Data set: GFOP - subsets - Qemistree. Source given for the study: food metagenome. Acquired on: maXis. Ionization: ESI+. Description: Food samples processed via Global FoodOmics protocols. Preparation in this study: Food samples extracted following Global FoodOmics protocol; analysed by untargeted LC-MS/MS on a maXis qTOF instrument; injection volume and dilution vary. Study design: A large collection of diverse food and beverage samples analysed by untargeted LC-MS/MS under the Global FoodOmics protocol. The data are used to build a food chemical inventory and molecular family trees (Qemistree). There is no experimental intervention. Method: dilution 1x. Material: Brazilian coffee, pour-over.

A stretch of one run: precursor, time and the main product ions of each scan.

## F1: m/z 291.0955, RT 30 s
mz,intensity
84.0815,37
99.0441,51
112.0215,40
121.0299,108
133.0888,39
148.0768,92
149.0703,36
158.0959,35
167.1163,44
174.0915,52
182.0772,37
190.0869,36
200.0652,43
210.0740,36
230.0845,44
246.1108,35
289.1199,62
289.1602,36
291.0956,999

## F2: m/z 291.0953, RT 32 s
mz,intensity
99.0425,43
120.0775,39
121.0298,135
127.0411,44
160.0754,34
175.0966,36
199.0572,32
202.0894,45
230.0804,40
231.0811,31
289.1201,60
291.0952,999

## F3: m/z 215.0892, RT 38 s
mz,intensity
91.0557,294
107.0702,349
144.0795,685
147.0938,337
151.0640,701
155.0681,325
172.0761,782
174.0901,651
175.0658,318
188.0702,999
190.0846,484

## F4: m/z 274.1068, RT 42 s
mz,intensity
188.0708,31
213.0788,47
214.0844,30
216.0668,65
226.0483,35
241.0759,33
242.0836,29
244.0602,166
245.0653,36
258.0722,32
259.0836,690
260.0862,82
272.1222,33
274.1070,999

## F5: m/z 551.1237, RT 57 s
mz,intensity
135.0444,127
163.0392,999
164.0436,78
195.0899,67
237.0086,70
255.0155,63
315.1014,69
337.1089,55
411.0587,89
429.0714,144
447.0814,70

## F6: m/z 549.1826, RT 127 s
mz,intensity
163.0388,257
195.0874,999
196.0900,104

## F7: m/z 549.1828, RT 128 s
mz,intensity
163.0388,247
195.0875,999
196.0903,105

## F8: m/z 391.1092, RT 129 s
mz,intensity
138.0665,141
163.0382,58
195.0878,999
196.0905,113

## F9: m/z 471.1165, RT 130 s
mz,intensity
84.9608,65
135.0437,121
138.0579,49
145.0279,122
163.0387,999
164.0396,122
195.0881,210
231.0196,61
273.0273,103
297.0485,78
315.0613,119
361.0432,47
405.0716,47
411.0594,95
429.0698,147

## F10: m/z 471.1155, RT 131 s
mz,intensity
84.9615,48
135.0428,82
138.0589,57
145.0302,95
163.0390,999
164.0425,132
195.0877,357
196.0878,40
231.0148,41
249.0274,58
255.0212,49
267.0415,55
273.0280,104
297.0487,149
315.0588,125
393.0526,42
405.0742,64
411.0568,78
429.0719,139
430.0641,45

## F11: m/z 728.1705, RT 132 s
mz,intensity
163.0388,256
355.1016,55
377.0840,999
378.0873,120

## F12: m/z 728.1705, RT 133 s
mz,intensity
163.0389,263
355.1019,47
377.0841,999
378.0876,119

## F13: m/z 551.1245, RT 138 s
mz,intensity
135.0430,47
163.0388,872
164.0422,80
195.0871,999
196.0902,111
429.0705,91

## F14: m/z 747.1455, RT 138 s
mz,intensity
163.0399,183
177.0528,84
197.0450,51
199.0351,52
215.0535,161
377.0852,524
378.0936,72
379.0952,47
391.0557,99
391.0996,999
392.1019,258
393.0463,88
393.1011,53
394.1647,59
411.0594,135
429.0674,137
747.1497,126

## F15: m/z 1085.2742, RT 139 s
mz,intensity
163.0386,145
377.0846,999
378.0874,186

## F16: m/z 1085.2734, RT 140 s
mz,intensity
163.0390,110
377.0843,999
378.0856,159

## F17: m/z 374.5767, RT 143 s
mz,intensity
117.0342,57
135.0425,213
145.0290,195
163.0386,999
164.0412,136
215.0509,48
218.9984,45
237.0022,73
255.0177,80
273.0298,213
359.0731,69

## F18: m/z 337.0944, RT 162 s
mz,intensity
111.0447,105
135.0438,137
145.0284,103
163.0389,999
164.0444,67
181.0482,58

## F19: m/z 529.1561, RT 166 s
mz,intensity
135.0441,59
145.0279,62
163.0394,999
164.0433,113
195.0883,195

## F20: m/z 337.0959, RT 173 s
mz,intensity
119.0484,193
123.0448,56
135.0431,66
147.0442,999
148.0460,46
163.0386,621

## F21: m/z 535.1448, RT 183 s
mz,intensity
137.0240,417
163.0400,174
167.0821,73
181.0987,54
215.0339,199
216.0373,44
233.0456,49
255.0631,78
265.0495,119
283.0584,927
284.0620,180
297.0714,55
299.0451,42
301.0658,64
307.0603,89
325.0699,999
326.0732,186
341.0673,70
532.1987,58
533.2227,53

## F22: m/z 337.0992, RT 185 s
mz,intensity
81.0352,42
119.0487,76
145.0298,60
147.0435,999
148.0458,107
163.0386,165

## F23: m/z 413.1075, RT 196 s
mz,intensity
135.0451,124
145.0271,130
147.0422,114
163.0387,999
164.0384,117
177.0539,74
201.0533,45
219.0635,86
410.1597,57

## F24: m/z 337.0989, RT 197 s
mz,intensity
135.0437,215
145.0278,233
147.0431,80
163.0384,999
164.0419,87

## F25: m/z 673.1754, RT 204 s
mz,intensity
145.0284,44
163.0379,999
164.0408,145
177.0530,132
181.0495,69
283.0612,82
306.0940,48
337.0909,197
338.0973,55
391.1003,51
439.1041,63

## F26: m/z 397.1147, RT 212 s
mz,intensity
135.0436,120
145.0271,199
147.0381,59
163.0389,999
164.0236,53
164.0419,174
177.0531,72
182.0592,51
188.0737,50
204.1042,54
395.1269,134
395.1693,80

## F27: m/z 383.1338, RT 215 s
mz,intensity
102.0908,42
123.0422,58
124.0785,44
135.0435,146
145.0287,181
163.0379,999
164.0427,54
177.0544,87
191.0727,53
202.0999,44
321.0981,85
338.1604,48
381.1611,42
383.1380,77

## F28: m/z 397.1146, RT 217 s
mz,intensity
107.0749,44
135.0434,162
137.0586,54
145.0275,138
163.0395,999
164.0433,143
187.0403,47
216.1073,45
284.1531,43
380.1537,56
395.1378,61

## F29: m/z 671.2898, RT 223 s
mz,intensity
145.0539,41
147.0413,94
163.0410,69
293.1533,160
294.1579,76
311.1620,132
312.1686,64
329.1741,999
330.1788,214
347.1806,148
491.2303,61
505.2461,60
668.2318,65
668.2752,82
668.3112,70
669.2086,51

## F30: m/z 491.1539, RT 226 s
mz,intensity
137.0264,91
137.0596,999
138.0637,108
161.0579,91
163.0372,104
175.0382,66
189.0539,89
211.0737,54
239.0718,168
257.0807,147
271.0968,57
297.0756,56
298.1041,52
299.0942,58
326.1299,44
488.1829,68
489.1474,60
489.2065,61

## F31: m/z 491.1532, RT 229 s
mz,intensity
86.0975,72
127.0389,51
136.0766,83
137.0252,59
137.0595,856
138.0647,69
147.0434,97
161.0596,137
163.0390,162
177.0551,88
189.0546,999
190.0605,112
207.0629,68
239.0699,91
255.0666,89
257.0791,107
263.0676,67
270.1112,59
271.1100,49
279.0637,62
292.1003,52
297.0780,88
299.0940,178
300.0950,104
488.1649,54
489.2043,122
489.2547,57

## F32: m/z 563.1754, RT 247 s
mz,intensity
136.0756,73
137.0237,148
145.0239,51
163.0398,267
192.1064,55
207.0734,50
215.0338,238
216.0388,47
220.1097,80
254.0805,60
265.0426,59
270.0738,45
281.0462,69
283.0634,490
284.0653,64
285.1837,81
307.0592,51
325.0708,999
326.0753,351
327.0714,52
339.0862,127
371.1186,45
560.1906,82
560.2319,106
560.3085,59
561.1545,50
561.1962,49
561.2545,72

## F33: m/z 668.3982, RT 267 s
mz,intensity
86.0966,300
120.0816,57
163.0390,145
227.1743,67
231.0914,44
273.0775,44
274.1366,47
284.1213,68
312.1176,449
329.1715,42
397.2067,900
398.2090,167
425.2031,999
426.2071,227
430.1344,41
432.1819,56
510.2977,93
538.2856,402
539.2910,81
622.0406,89
625.2461,42
651.3770,51
665.2369,44
666.1928,41
666.2639,68
666.3194,52

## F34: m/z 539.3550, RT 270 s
mz,intensity
86.0973,999
87.1002,51
131.1174,109
155.0803,53
163.0402,85
177.0541,55
178.0923,63
183.0710,74
197.1344,55
199.1826,157
227.1717,107
243.0669,55
268.1609,203
269.1704,53
296.1620,341
297.1593,73
347.1403,46
381.2509,387
382.2526,67
409.2433,537
410.2477,167
428.1688,44
520.1765,45
522.3264,67
537.1705,66
537.2276,100

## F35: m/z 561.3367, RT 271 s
mz,intensity
136.0747,72
163.0384,182
191.0743,64
197.1287,82
211.1471,47
233.1300,108
255.0722,52
279.1419,56
301.1110,45
328.1209,45
336.1538,58
392.2214,77
477.1654,47
558.2197,47
559.2203,47
561.3350,999

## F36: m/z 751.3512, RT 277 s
mz,intensity
163.0351,40
207.0727,36
229.1529,47
259.0828,37
381.1311,37
461.1663,39
748.1815,42
748.2767,58
749.2814,66
751.3521,999

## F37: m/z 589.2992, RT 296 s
mz,intensity
163.0422,37
287.0984,44
290.1097,32
352.1233,41
586.2001,33
589.2996,999

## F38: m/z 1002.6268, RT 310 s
mz,intensity
120.0818,20
163.0399,17
390.2341,27
489.3108,31
572.3447,22
573.3400,15
590.3542,19
671.4031,19
689.4272,20
690.4258,19
760.4609,50
761.4800,15
873.5431,42
1000.3405,14
1002.6223,999

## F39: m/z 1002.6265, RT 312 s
mz,intensity
590.3640,34
671.4111,34
873.5518,49
1000.3862,49
1002.6226,999

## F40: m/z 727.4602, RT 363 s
mz,intensity
72.0834,64
157.1349,52
171.1142,44
185.1275,110
295.1635,168
313.1758,404
366.2328,96
384.2465,151
394.2322,645
395.2335,151
412.2437,902
413.2469,262
483.2794,999
484.2847,205
596.3726,57
597.3783,52
